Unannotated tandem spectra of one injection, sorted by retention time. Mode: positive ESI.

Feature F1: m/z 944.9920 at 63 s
138.0649:999 280.2354:886 678.8474:792 709.4467:867 766.7185:528 769.7102:509 792.4428:942 794.6995:849 830.7161:547 840.8130:716 848.6298:490 851.5741:509 940.2359:471

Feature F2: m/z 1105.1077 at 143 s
80.9557:80 180.0959:132 181.0890:135 182.7894:125 183.1024:999 185.0998:114 186.1180:91 218.0665:116 293.1795:84 833.2046:91 842.9991:85 871.9922:89 875.6707:100 1034.7963:102

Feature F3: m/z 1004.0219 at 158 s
183.1174:123 313.0802:91 519.0403:119 781.6465:107 790.2118:85 806.7144:151 836.8292:130 880.4891:101 942.0839:146 943.3961:89 943.8785:128 943.9938:999 944.9990:121 950.0200:133

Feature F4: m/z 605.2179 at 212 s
96.0288:101 127.0416:92 167.0788:117 250.7946:88 251.1221:158 267.1576:106 273.0678:98 323.1239:151 331.1449:95 379.0993:94 443.1668:95 452.2198:119 499.0877:94 605.2156:999

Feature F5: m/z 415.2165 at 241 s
97.0717:143 165.1353:201 181.0549:145 189.0423:159 191.1110:145 205.1117:143 207.1065:196 211.0835:148 233.0797:999 234.0899:194 235.1068:157 245.0701:141 313.2070:173 344.3688:148

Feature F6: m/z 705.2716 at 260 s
121.0712:111 137.0647:102 169.0872:122 181.0548:999 181.0812:129 182.0659:125 199.0612:206 237.1043:100 312.2789:131 316.1584:104 398.2296:127 449.3709:116 495.0767:106 593.2783:129

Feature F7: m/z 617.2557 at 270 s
185.0378:120 189.0967:127 229.0416:132 247.1314:116 252.0870:109 278.0305:116 335.0982:210 336.0755:144 368.2064:127 420.1343:102 437.2309:109 486.2137:116 615.2418:305 617.2560:999

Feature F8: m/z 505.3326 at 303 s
55.9236:116 109.0379:129 119.0891:127 136.0892:135 137.9972:116 161.0509:122 223.0910:122 249.0849:150 261.1143:160 265.1465:249 267.1545:200 305.0984:126 395.2994:118 505.3359:999

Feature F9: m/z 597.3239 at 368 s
109.0742:120 120.0933:107 127.0841:125 177.0650:113 211.0958:148 238.1305:108 249.1130:103 284.1555:100 401.1462:102 409.2195:377 437.2120:185 438.2132:182 595.3422:178 597.3225:999

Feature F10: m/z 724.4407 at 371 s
125.1000:109 156.0926:107 177.1286:112 225.1146:110 227.1711:130 275.1542:121 312.1700:109 381.3473:109 437.1893:999 438.1940:744 439.2017:150 454.1790:109 455.1920:109 576.9639:109

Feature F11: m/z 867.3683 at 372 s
138.0697:40 183.1148:66 203.1096:38 386.9498:42 437.1911:104 447.2076:42 453.0571:45 453.1669:999 454.1708:233 455.1641:87 456.1795:55 528.0734:38 569.3069:40 833.4171:39

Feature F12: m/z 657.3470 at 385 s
115.9712:130 145.1138:144 186.1424:142 193.1249:146 227.1292:180 337.1059:559 338.1043:714 338.1921:132 339.1092:999 340.1160:407 343.1267:165 345.2324:179 469.2408:148 621.3212:162

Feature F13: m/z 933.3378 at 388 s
48.0304:91 135.0870:82 337.1028:152 339.1102:75 373.2505:72 452.3718:81 597.7021:84 616.1719:96 617.1790:159 619.0934:75 619.2231:999 620.2257:435 621.2262:164 637.2317:81

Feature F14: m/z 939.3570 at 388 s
141.1013:123 311.1256:667 337.1032:999 338.1039:330 340.2606:121 576.2668:135 609.0545:133 619.2134:221 620.2286:199 621.2334:151 622.2332:207 623.2222:133 625.2566:209 718.1726:147

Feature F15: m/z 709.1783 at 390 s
91.0656:52 219.8666:57 268.0553:55 313.0943:54 337.1046:999 338.1115:241 391.0437:73 393.0353:54 394.2740:52 395.0645:60 399.0723:156 409.0510:73 410.0540:171 459.7156:54

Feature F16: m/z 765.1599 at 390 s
90.9878:170 185.1403:155 305.1644:159 337.1027:574 347.0239:193 357.2163:161 448.9979:397 451.0440:999 451.2352:215 452.0502:224 452.0844:155 454.0222:164 469.0507:367 471.0348:161

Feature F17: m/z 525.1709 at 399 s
94.0484:156 124.0815:135 127.0795:170 171.0831:152 179.0728:173 184.0788:145 233.0810:135 238.1888:138 261.1165:278 328.8983:149 334.8879:173 379.0368:142 515.3238:149 525.1692:999

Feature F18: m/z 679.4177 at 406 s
201.1313:142 223.1474:166 225.1472:142 269.1563:126 273.2121:148 289.0620:133 357.0133:142 363.2564:142 409.1002:142 469.2344:126 471.3942:131 538.4839:140 677.3445:166 679.4178:999

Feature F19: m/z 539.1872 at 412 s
93.0757:116 116.9945:124 171.0990:131 184.0791:116 221.1508:131 234.1234:154 267.1580:133 371.2066:130 389.2721:116 442.4869:156 522.3336:116 537.3910:357 537.4333:152 539.1868:999

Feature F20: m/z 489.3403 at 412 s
98.9924:113 116.0676:129 161.0990:121 179.1050:121 277.1793:133 289.1603:129 293.9017:113 332.2455:161 372.1647:125 419.1744:251 431.1411:131 454.0394:143 487.3275:133 489.3380:999

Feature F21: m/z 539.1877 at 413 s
83.0923:86 97.1147:78 131.0857:77 151.0871:69 151.1169:78 159.1245:87 199.0282:68 227.1261:84 231.0523:69 263.2022:71 347.1122:85 417.1460:72 537.3942:168 539.1877:999

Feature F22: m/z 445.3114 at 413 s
120.9750:119 189.1347:131 255.1351:123 262.1520:103 269.2021:153 289.2513:103 307.8893:105 340.2129:113 343.3623:117 383.1504:117 387.1999:109 419.1890:109 438.1901:117 445.3131:999

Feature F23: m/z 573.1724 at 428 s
89.0722:44 109.1064:36 121.0747:38 135.0108:33 165.0968:31 227.1384:32 227.1831:31 233.0795:104 306.8161:33 381.0957:63 385.1843:34 451.1317:46 463.2514:42 573.1726:999

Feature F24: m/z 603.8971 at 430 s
85.1100:131 115.0867:164 133.0913:350 191.0229:131 203.1293:131 221.1417:237 261.1110:180 262.1134:145 263.1038:136 365.1337:999 366.1378:234 418.2698:134 423.2893:136 515.0445:160

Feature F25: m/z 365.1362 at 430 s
96.0988:101 105.0387:133 106.0441:115 107.0462:105 112.8965:105 117.0760:127 242.9675:103 250.9673:97 255.1540:75 306.2484:133 312.1309:87 338.2794:121 356.6788:105 365.1353:999

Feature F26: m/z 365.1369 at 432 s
47.0670:53 105.0398:139 107.0894:56 108.0872:66 131.0606:62 163.0787:62 173.1217:70 179.1127:57 194.1315:62 203.0329:58 243.0987:111 244.1091:100 349.1878:57 365.1360:999

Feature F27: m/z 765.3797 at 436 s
161.1014:135 161.1216:133 275.1311:140 291.1985:150 332.3069:135 365.1357:999 366.1362:332 419.1769:196 419.2787:273 421.2326:469 421.3041:142 422.2375:392 423.2438:135 537.3915:164

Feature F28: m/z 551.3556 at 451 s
145.0215:134 145.1077:151 158.9664:111 163.0701:130 186.0636:109 193.1229:111 199.1571:111 233.1356:153 239.2668:109 277.2142:107 341.2143:149 354.7407:109 363.1729:111 551.3551:999

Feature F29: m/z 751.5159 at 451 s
165.0815:102 191.0998:104 227.1281:109 236.1409:99 247.1310:107 264.2061:106 301.1530:99 385.1685:95 421.2386:97 479.0033:104 537.3834:153 651.3704:114 749.4205:100 751.5154:999

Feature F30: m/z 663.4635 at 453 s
187.1118:97 288.1469:107 323.2059:100 363.2867:107 367.2263:100 375.2515:102 391.3099:129 423.2033:98 446.8921:120 547.0422:100 578.3730:103 609.7905:112 661.4456:129 663.4653:999

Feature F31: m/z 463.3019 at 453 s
164.9341:228 191.1053:130 194.7941:126 195.0633:115 213.0063:135 229.0564:115 263.0765:135 270.9857:115 303.1363:110 337.1546:122 345.2412:115 375.1998:126 421.3162:122 463.3018:999

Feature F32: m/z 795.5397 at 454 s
213.1019:101 228.1306:88 239.1684:94 277.1094:89 311.2537:89 369.1714:100 434.7430:89 462.1093:101 479.2859:97 479.4078:100 520.9662:92 537.3993:140 679.4012:109 795.5449:999

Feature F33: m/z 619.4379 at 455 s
105.0383:98 198.0842:92 293.2473:92 304.9906:94 325.1634:94 332.1146:91 336.9828:94 385.3049:89 437.1087:98 492.2804:97 577.3304:92 617.4055:163 617.4421:98 619.4362:999

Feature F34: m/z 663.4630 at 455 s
79.0658:86 133.0936:107 135.0823:104 180.9022:90 184.0788:112 218.2014:86 293.2167:94 310.1675:96 312.8830:87 323.2538:89 349.2747:104 365.0618:83 485.2446:85 663.4602:999

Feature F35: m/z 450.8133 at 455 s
89.0679:629 90.0762:694 124.0859:574 133.0913:999 144.0847:675 148.1210:574 155.0883:601 177.1178:666 183.2141:601 210.1178:583 217.1075:601 234.1504:675 335.1281:583 407.0040:620

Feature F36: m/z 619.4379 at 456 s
102.0732:58 133.0914:61 149.1024:52 227.1171:53 319.2275:67 321.2291:67 322.2131:52 353.2561:53 367.2668:52 403.2552:55 536.8477:52 605.3730:50 616.1712:81 619.4351:999

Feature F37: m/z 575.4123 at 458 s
164.9259:109 182.1477:102 193.1304:182 246.9969:96 282.1020:91 282.1421:107 294.7711:104 307.1783:106 338.1044:94 354.1535:91 415.1697:111 540.0815:107 573.3834:167 575.4109:999

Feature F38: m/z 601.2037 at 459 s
95.0942:180 134.1023:166 164.9226:162 176.1194:139 233.0790:437 261.1127:172 301.1411:418 321.2314:180 322.2473:137 381.1013:203 382.0906:168 479.1687:234 480.1717:140 601.2029:999

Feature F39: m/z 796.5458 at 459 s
82.9511:205 127.0797:202 184.0762:282 242.2835:196 293.2067:294 347.1482:196 373.0201:181 373.2505:184 481.1987:208 490.2585:199 537.4020:297 589.3580:199 759.4264:187 796.5432:999

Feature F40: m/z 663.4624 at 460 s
111.1254:52 133.0892:55 163.1540:66 167.1105:55 223.1386:51 284.8732:55 323.2621:91 363.2429:55 365.2673:52 379.2462:51 398.7057:54 613.3596:55 661.3963:60 663.4652:999

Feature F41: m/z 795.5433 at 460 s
89.0718:69 184.0748:96 193.1277:56 196.8721:62 208.9010:71 217.2015:75 221.1507:81 411.2744:59 413.2319:64 497.3704:57 622.3424:58 714.9959:66 781.2687:71 795.5428:999

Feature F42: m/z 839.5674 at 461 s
81.0809:151 100.9598:153 125.1000:139 213.0151:146 253.1325:189 309.1604:160 525.2358:146 537.3970:999 538.3938:309 538.4612:232 539.4057:146 557.2717:146 652.4569:139 839.5695:338

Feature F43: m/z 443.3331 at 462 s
121.1106:102 142.9521:89 153.1268:84 162.9307:103 175.1606:126 236.1442:98 254.1552:86 259.7279:116 371.2794:88 415.7695:95 419.2260:103 435.7181:86 441.3127:120 443.3343:999

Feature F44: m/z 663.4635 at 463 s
131.0949:44 184.0735:41 196.1059:39 221.1418:44 243.1011:55 251.1598:42 260.0130:39 265.1926:46 324.2181:38 385.2429:47 407.2771:43 444.1357:38 463.2856:39 663.4657:999

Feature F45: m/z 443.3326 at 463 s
115.0952:91 121.0712:163 123.1292:93 153.0924:125 156.8958:109 165.0893:115 171.1015:118 209.1395:122 263.2088:88 290.2123:111 324.1609:97 383.1994:124 441.3358:90 443.3351:999

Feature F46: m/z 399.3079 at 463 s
118.0935:138 121.0690:120 122.1123:118 143.0156:120 145.0289:147 164.9336:162 252.1373:158 311.1909:118 358.1505:116 361.2288:149 372.8781:118 379.3236:127 385.1102:125 399.3068:999

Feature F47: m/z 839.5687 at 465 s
142.9561:163 178.0927:146 179.0729:144 195.0688:146 249.1758:163 285.1986:186 310.1851:151 424.7996:134 477.3081:144 537.3952:971 538.3938:841 721.1960:134 819.0748:139 839.5695:999

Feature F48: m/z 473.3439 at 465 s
98.9963:117 106.9147:135 149.1000:127 164.9335:111 175.0605:107 211.0583:117 217.1545:109 265.1375:156 275.1244:113 316.9044:117 343.2186:129 363.2488:121 412.2422:119 473.3447:999

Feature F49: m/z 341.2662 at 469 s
106.0921:135 109.1064:122 131.0948:94 132.1003:152 149.1145:111 163.0777:98 177.1681:115 207.9596:135 225.0428:139 240.8375:143 296.2984:156 297.2950:102 326.2971:130 341.2622:999

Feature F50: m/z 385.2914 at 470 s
85.1072:121 123.0959:121 128.9348:131 136.0543:202 156.0875:123 178.1643:123 225.0994:136 289.1801:127 297.2880:134 305.0495:118 319.2759:131 324.3271:207 325.3317:168 385.2913:999

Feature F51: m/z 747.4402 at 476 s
122.1122:24 133.0891:25 177.1140:42 184.0776:56 288.1501:28 315.0875:26 333.1055:44 343.2242:34 389.1709:28 445.2325:999 446.2332:265 447.2383:123 537.3877:30 621.3357:26

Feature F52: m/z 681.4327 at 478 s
184.0815:114 191.1107:81 325.2119:227 355.2903:138 373.6574:81 376.2470:366 399.1938:121 413.2800:84 425.1601:84 429.3181:81 503.1141:81 627.7689:81 679.4274:129 681.4282:999

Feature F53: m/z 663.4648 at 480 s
133.0958:194 176.9193:136 219.1388:138 249.1849:131 339.3036:157 355.2854:131 376.2485:125 377.2600:149 391.2740:144 441.3618:131 612.8564:166 621.2656:138 661.4142:211 663.4609:999

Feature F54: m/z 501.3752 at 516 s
107.0566:123 161.1316:111 169.0561:108 176.9963:102 179.0756:104 225.1353:113 248.2072:120 326.2326:102 424.9881:123 443.2144:92 445.2296:97 453.2811:94 481.2858:96 501.3738:999

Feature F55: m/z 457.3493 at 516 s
83.8841:74 109.1043:72 119.0956:67 142.0686:69 164.9309:62 177.1021:66 203.1860:82 217.1018:62 266.1905:70 281.2179:70 283.0776:65 353.3570:62 444.1355:77 457.3496:999

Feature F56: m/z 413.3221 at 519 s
91.0769:57 106.0778:60 141.0044:54 151.0822:70 163.1209:56 179.1367:65 193.1938:56 241.2726:58 284.2727:62 301.1356:64 353.6596:58 369.2860:78 387.3053:67 413.3222:999

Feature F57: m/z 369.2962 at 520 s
106.0880:158 151.1530:177 172.0855:132 173.1249:137 179.1846:139 209.1479:141 214.1536:141 231.0975:165 249.1129:160 261.1326:139 324.3235:390 326.3007:149 367.3289:134 369.2974:999

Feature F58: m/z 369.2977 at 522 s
106.1003:72 190.1256:76 201.1679:72 205.1913:86 216.1451:81 228.1968:97 263.0635:108 269.2743:76 277.2551:69 279.2280:72 307.1851:88 324.3270:199 325.3278:143 369.2962:999

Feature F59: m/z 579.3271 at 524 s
109.1063:178 121.0754:166 144.0513:178 171.0388:166 180.9937:342 234.9992:400 237.0488:217 249.1850:159 262.9961:999 264.0035:169 293.1723:188 298.1179:173 302.1435:144 319.0552:200

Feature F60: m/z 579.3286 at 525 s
115.0822:108 124.1235:113 135.1284:112 164.9256:100 164.9894:101 180.9919:502 181.0170:110 216.9881:169 234.9021:103 235.0002:179 244.9854:201 262.9940:999 263.9990:159 275.0630:159

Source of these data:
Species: Mus musculus
MS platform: maXis
Extract: ethanol-water (9:1)
Health: healthy
Genotype: germ free
Method: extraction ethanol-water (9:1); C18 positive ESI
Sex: female
Title: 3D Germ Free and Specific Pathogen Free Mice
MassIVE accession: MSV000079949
